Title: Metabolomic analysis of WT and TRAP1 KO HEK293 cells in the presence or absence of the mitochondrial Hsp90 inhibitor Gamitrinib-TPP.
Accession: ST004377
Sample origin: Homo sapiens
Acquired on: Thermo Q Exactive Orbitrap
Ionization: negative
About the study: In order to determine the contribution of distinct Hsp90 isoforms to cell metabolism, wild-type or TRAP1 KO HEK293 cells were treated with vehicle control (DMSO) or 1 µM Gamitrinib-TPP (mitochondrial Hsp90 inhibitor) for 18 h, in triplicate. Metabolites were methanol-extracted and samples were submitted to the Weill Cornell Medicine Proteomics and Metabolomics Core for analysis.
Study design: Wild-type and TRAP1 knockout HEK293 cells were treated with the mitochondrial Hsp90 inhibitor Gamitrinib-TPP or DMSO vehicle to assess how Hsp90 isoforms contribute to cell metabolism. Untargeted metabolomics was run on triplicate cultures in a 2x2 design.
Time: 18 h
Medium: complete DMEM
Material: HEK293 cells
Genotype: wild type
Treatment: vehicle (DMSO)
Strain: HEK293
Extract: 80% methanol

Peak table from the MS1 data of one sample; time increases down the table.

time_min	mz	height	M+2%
12.64	360.016	2.9e5	-
12.64	231.028	1.9e5	-
12.64	246.073	1.8e5	-
12.64	329.988	1.6e5	-
12.64	244.023	1.5e5	-
12.64	224.024	1.1e5	-
12.64	193.035	1.0e5	-
12.64	270.968	7.7e4	-
12.64	277.033	7.4e4	-
12.64	232.925	6.9e4	-
12.64	467.091	5.3e4	-
12.64	441.961	5.1e4	-
12.64	367.972	4.8e4	-
12.64	265.148	3.8e4	-
12.64	204.051	3.7e4	-
12.64	156.925	3.3e4	-
12.64	131.046	3.1e4	-
12.66	234.914	5.0e5	-
12.66	319.037	3.1e5	-
12.66	330.902	2.9e5	-
12.66	326.935	2.6e5	-
12.66	312.891	2.5e5	-
12.66	381.043	1.1e5	-
12.66	726.043	1.1e5	-
12.66	241.060	1.1e5	-
12.66	427.965	9.6e4	-
12.66	166.015	9.2e4	-
12.66	420.038	8.8e4	-
12.66	253.924	8.3e4	-
12.66	260.976	7.4e4	-
12.66	399.010	6.7e4	-
12.66	339.200	3.9e4	-
12.66	84.046	2.9e4	-
12.68	329.951	3.0e5	-
12.68	308.006	2.7e5	-
12.68	481.090	1.4e5	-
12.68	332.891	1.3e5	-
12.68	392.858	1.3e5	-
12.68	386.956	1.2e5	-
12.68	272.924	1.0e5	-
12.68	296.869	8.3e4	-
12.68	298.932	7.9e4	-
12.68	356.862	6.2e4	-
12.68	316.877	6.1e4	-
12.68	173.009	6.0e4	-
12.68	256.918	5.9e4	-
12.68	404.053	4.3e4	-
12.68	406.902	4.1e4	-
12.68	824.025	3.9e4	-
12.68	183.103	2.8e4	-
12.68	99.028	2.8e4	-
12.70	405.983	1.9e5	-
12.70	523.999	1.5e5	-
12.70	135.045	1.4e5	-
12.70	704.061	5.3e4	-
12.70	280.910	3.7e4	-
12.70	272.018	2.9e4	-
12.72	364.945	1.2e5	-
12.72	329.005	6.9e4	-
12.72	503.960	6.7e4	-
12.72	176.926	5.7e4	-
12.72	665.220	3.6e4	-
12.72	96.959	3.5e4	-
12.74	73.030	2.9e5	-
12.74	193.953	2.0e5	-
12.74	96.994	1.5e5	-
12.74	402.995	1.2e5	-
12.74	424.966	7.9e4	-
12.74	128.018	5.8e4	-
12.74	154.975	4.6e4	-
12.74	621.982	2.9e4	-
12.76	245.007	1.3e5	-
12.76	392.905	5.5e4	-
12.76	138.980	3.7e4	-
12.76	437.177	3.1e4	-
12.78	189.052	3.5e5	-
12.78	96.944	1.5e5	-
12.78	385.972	1.2e5	-
12.78	232.902	9.5e4	-
12.78	214.996	8.1e4	-
12.78	496.863	4.8e4	-
12.80	198.918	2.7e5	-
12.80	134.943	2.6e5	-
12.80	242.985	2.5e5	-
12.80	192.014	1.2e5	-
12.80	289.991	9.3e4	-
12.80	586.857	8.9e4	-
12.80	652.762	8.9e4	-
12.80	280.036	8.5e4	-
12.80	398.886	8.1e4	-
12.80	436.828	7.9e4	-
12.80	244.005	4.7e4	-
12.80	316.910	3.9e4	-
12.80	308.058	3.8e4	-
12.83	137.941	3.0e5	-
12.83	158.925	1.9e5	-
12.83	154.928	9.0e4	-
12.83	409.146	4.3e4	-
12.83	142.975	4.0e4	-
12.83	804.803	3.0e4	-
